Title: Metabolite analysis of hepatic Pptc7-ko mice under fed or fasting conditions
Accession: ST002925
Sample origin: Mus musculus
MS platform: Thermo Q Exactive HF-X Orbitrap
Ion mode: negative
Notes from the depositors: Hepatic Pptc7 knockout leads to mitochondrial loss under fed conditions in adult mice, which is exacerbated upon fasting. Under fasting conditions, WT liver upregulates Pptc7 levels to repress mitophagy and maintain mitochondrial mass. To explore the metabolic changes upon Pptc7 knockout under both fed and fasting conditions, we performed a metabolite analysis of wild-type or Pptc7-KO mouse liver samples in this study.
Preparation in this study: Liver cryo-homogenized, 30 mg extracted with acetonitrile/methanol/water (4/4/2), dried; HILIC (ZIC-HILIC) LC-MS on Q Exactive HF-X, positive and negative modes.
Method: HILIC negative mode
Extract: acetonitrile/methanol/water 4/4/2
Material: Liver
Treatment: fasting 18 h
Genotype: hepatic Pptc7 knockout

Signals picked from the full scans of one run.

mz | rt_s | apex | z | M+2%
326.9613 | 693 | 2.0e6 | - | -
290.9679 | 693 | 1.8e6 | - | -
198.9579 | 693 | 1.6e6 | - | -
147.0292 | 693 | 1.5e6 | - | -
378.0266 | 693 | 1.4e6 | - | -
365.9831 | 693 | 1.3e6 | - | -
337.0000 | 693 | 1.1e6 | - | -
212.9624 | 693 | 1.1e6 | - | -
477.9997 | 693 | 1.1e6 | - | -
595.9835 | 693 | 1.1e6 | - | -
652.2116 | 693 | 9.8e5 | - | -
192.9110 | 693 | 9.8e5 | - | -
401.0062 | 693 | 9.4e5 | - | -
205.0350 | 693 | 8.4e5 | - | -
823.2651 | 693 | 7.9e5 | - | -
135.9443 | 693 | 6.4e5 | - | -
154.9745 | 693 | 6.2e6 | - | -
288.0061 | 693 | 5.3e6 | - | -
384.0330 | 693 | 4.3e6 | 1 | -
232.9523 | 693 | 3.8e6 | - | -
156.9357 | 693 | 3.7e6 | - | -
546.0759 | 693 | 3.5e6 | 2 | -
422.0176 | 693 | 3.2e6 | 1 | -
547.0572 | 693 | 2.1e6 | 1 | -
332.8990 | 693 | 2.0e6 | - | -
322.9299 | 693 | 1.9e6 | - | -
314.8881 | 693 | 1.8e6 | - | -
298.0335 | 693 | 1.7e6 | - | -
226.9416 | 693 | 1.6e6 | - | -
184.9852 | 693 | 1.6e6 | - | -
461.9753 | 693 | 1.4e6 | 1 | -
318.5118 | 693 | 1.3e6 | - | -
209.0300 | 693 | 1.2e6 | - | -
504.0002 | 693 | 1.2e6 | - | -
310.9298 | 693 | 1.1e6 | - | -
539.9540 | 693 | 1.0e6 | - | -
565.0685 | 693 | 9.2e5 | 2 | -
361.6050 | 693 | 8.6e5 | - | -
574.0732 | 693 | 8.5e5 | - | -
556.0639 | 693 | 8.1e5 | - | -
192.0175 | 693 | 7.7e5 | - | -
478.0876 | 693 | 7.7e5 | - | -
423.0913 | 693 | 7.4e5 | - | -
214.9415 | 693 | 7.0e5 | - | -
261.0381 | 693 | 6.9e5 | - | -
348.1663 | 693 | 6.4e5 | - | -
519.9945 | 694 | 3.1e6 | - | -
579.9620 | 694 | 2.8e6 | 1 | -
232.0104 | 694 | 1.2e6 | - | -
420.0219 | 694 | 1.1e6 | - | -
274.1298 | 694 | 7.6e5 | - | -
205.0715 | 694 | 6.5e5 | - | -
460.0283 | 694 | 4.9e6 | 1 | -
482.0099 | 694 | 2.0e6 | - | -
725.1097 | 694 | 1.5e6 | 1 | -
120.0375 | 694 | 1.5e6 | - | -
367.9722 | 694 | 9.9e5 | - | -
324.9187 | 694 | 7.1e5 | - | -
573.0871 | 694 | 6.7e5 | - | -
422.0879 | 695 | 4.5e6 | - | -
308.0056 | 695 | 1.3e6 | - | -
158.9248 | 696 | 1.4e6 | - | -
80.9624 | 696 | 1.0e6 | - | -
256.9100 | 696 | 8.2e5 | - | -
334.8803 | 696 | 3.2e6 | - | -
292.9237 | 696 | 3.1e6 | - | -
394.8454 | 696 | 2.2e6 | - | -
273.0020 | 696 | 2.1e6 | - | -
314.9050 | 696 | 2.0e6 | - | -
198.9175 | 696 | 1.4e6 | - | -
454.8126 | 696 | 1.3e6 | - | -
514.7800 | 696 | 1.3e6 | 1 | -
373.1018 | 696 | 1.1e6 | - | -
336.8874 | 696 | 8.0e5 | - | -
436.8036 | 696 | 7.9e5 | - | -
197.8946 | 696 | 7.5e5 | - | -
256.9182 | 696 | 6.9e5 | - | -
117.0185 | 697 | 3.0e6 | - | -
336.0164 | 697 | 1.6e6 | - | -
255.9128 | 697 | 1.4e6 | - | -
257.1144 | 697 | 1.9e6 | 1 | -
297.1068 | 697 | 6.7e5 | - | -
276.8953 | 698 | 8.6e5 | - | -
296.8695 | 698 | 5.0e6 | - | -
512.7910 | 698 | 2.3e6 | 1 | -
452.8240 | 698 | 2.0e6 | 1 | -
332.8895 | 698 | 1.9e6 | 1 | -
410.8664 | 698 | 1.2e6 | - | -
494.7807 | 698 | 1.0e6 | 1 | -
161.0449 | 698 | 8.4e5 | - | -
392.8568 | 699 | 5.0e6 | 1 | -
166.0173 | 699 | 2.8e6 | - | -
96.9069 | 699 | 2.4e6 | - | -
152.0016 | 699 | 1.9e6 | - | -
97.0298 | 699 | 1.2e6 | - | -
78.9127 | 699 | 1.0e6 | - | -
530.8018 | 699 | 8.6e5 | - | -
590.7690 | 699 | 7.7e5 | 1 | -
313.8907 | 699 | 5.6e6 | - | -
274.8725 | 699 | 5.2e6 | - | -
315.8794 | 699 | 2.6e6 | 1 | -
352.8495 | 699 | 2.1e6 | 1 | 19
188.0560 | 699 | 1.8e6 | - | -
470.8343 | 699 | 1.7e6 | - | -
316.8761 | 699 | 1.6e6 | - | -
373.8573 | 699 | 1.4e6 | - | -
272.9241 | 699 | 1.4e6 | - | -
91.0292 | 699 | 1.1e6 | - | -
427.8893 | 699 | 9.2e5 | - | -
652.1051 | 699 | 8.3e5 | - | -
452.0500 | 699 | 7.9e5 | - | -
303.1312 | 699 | 7.8e5 | - | -
275.8724 | 699 | 7.7e5 | - | -
361.7575 | 699 | 7.6e5 | - | -
572.7583 | 699 | 7.5e5 | - | -
356.8983 | 699 | 7.0e5 | - | -
236.9104 | 700 | 4.6e6 | - | -
510.0275 | 700 | 2.4e6 | 1 | -
319.0913 | 700 | 1.8e6 | - | -
338.8873 | 700 | 9.6e5 | - | -
398.1198 | 700 | 7.3e5 | - | -
299.1013 | 700 | 6.8e5 | - | -
196.9029 | 701 | 9.4e5 | - | -
430.0607 | 701 | 7.4e5 | - | -
326.9613 | 701 | 6.6e5 | - | -
111.9463 | 701 | 5.4e6 | - | -
135.0291 | 701 | 1.8e6 | - | -
165.0399 | 701 | 1.5e6 | - | -
248.9837 | 701 | 1.5e6 | - | -
129.0185 | 701 | 9.2e5 | - | -
252.6638 | 701 | 7.1e5 | - | -
372.8577 | 702 | 6.7e6 | - | -
426.8897 | 702 | 4.8e6 | - | -
270.9350 | 702 | 3.2e6 | - | -
195.9054 | 702 | 3.2e6 | - | -
116.9277 | 702 | 2.1e6 | - | -
781.2547 | 702 | 1.8e6 | 1 | -
295.8799 | 702 | 1.3e6 | - | -
192.9109 | 702 | 8.9e5 | - | -
428.8865 | 702 | 7.0e5 | - | -
261.1092 | 702 | 6.9e5 | - | -
272.8834 | 702 | 4.2e6 | - | -
486.8567 | 702 | 3.8e6 | 1 | 20
390.1237 | 702 | 3.0e6 | 2 | -
314.8881 | 702 | 2.6e6 | - | -
115.0028 | 702 | 2.5e6 | - | -
504.8674 | 702 | 2.4e6 | - | -
269.5186 | 702 | 2.4e6 | - | -
468.8460 | 702 | 2.2e6 | 1 | -
203.0669 | 702 | 2.0e6 | - | -
336.8987 | 702 | 2.0e6 | 1 | 13
486.6715 | 702 | 1.7e6 | 2 | -
432.8244 | 702 | 1.6e6 | - | -
450.8354 | 702 | 1.6e6 | 1 | -
564.8342 | 702 | 1.0e6 | 1 | -
154.8760 | 702 | 9.9e5 | - | -
337.0001 | 702 | 8.5e5 | - | -
240.5156 | 702 | 8.4e5 | - | -
350.8607 | 702 | 8.1e5 | - | -
274.8806 | 702 | 7.8e5 | - | -
582.8452 | 702 | 7.3e5 | - | -
273.8833 | 702 | 6.7e5 | - | -
208.9343 | 703 | 4.8e6 | - | -
259.0225 | 703 | 4.2e6 | 1 | -
311.9018 | 703 | 2.3e6 | - | -
210.9314 | 703 | 2.2e6 | - | -
430.8358 | 703 | 1.7e6 | 1 | -
308.5073 | 703 | 1.4e6 | - | -
334.8732 | 703 | 9.5e5 | - | -
412.8255 | 703 | 8.1e5 | 1 | -
229.0828 | 703 | 7.2e5 | - | -
391.9086 | 704 | 3.0e6 | 1 | -
293.8912 | 704 | 2.1e6 | - | -
314.9299 | 704 | 1.8e6 | - | -
286.9122 | 704 | 1.5e6 | - | -
103.0392 | 704 | 1.2e6 | - | -
236.9530 | 704 | 1.2e6 | - | -
237.9503 | 704 | 1.0e6 | - | -
315.9272 | 704 | 9.9e5 | - | -
508.8134 | 704 | 9.5e5 | 1 | 61
442.0175 | 704 | 6.8e5 | - | -
91.0292 | 704 | 1.1e6 | - | -
469.8855 | 704 | 7.9e5 | - | -
292.9461 | 705 | 5.5e6 | - | -
462.0673 | 705 | 2.5e6 | 1 | -
174.9611 | 705 | 1.1e6 | - | -
294.8885 | 705 | 1.1e6 | - | -
350.8471 | 705 | 8.3e5 | - | -
293.9454 | 705 | 8.0e5 | - | -
372.8668 | 705 | 7.8e5 | - | -
484.0489 | 705 | 7.5e5 | - | -
233.9241 | 705 | 5.6e6 | - | -
174.9537 | 705 | 5.6e6 | - | -
234.9213 | 705 | 4.1e6 | - | -
500.0233 | 705 | 1.8e6 | 1 | -
312.8995 | 705 | 9.7e5 | - | -
96.9751 | 706 | 1.0e6 | - | -
200.0560 | 706 | 1.0e6 | - | -
79.9564 | 706 | 5.8e6 | - | -
74.0238 | 707 | 2.4e6 | - | -
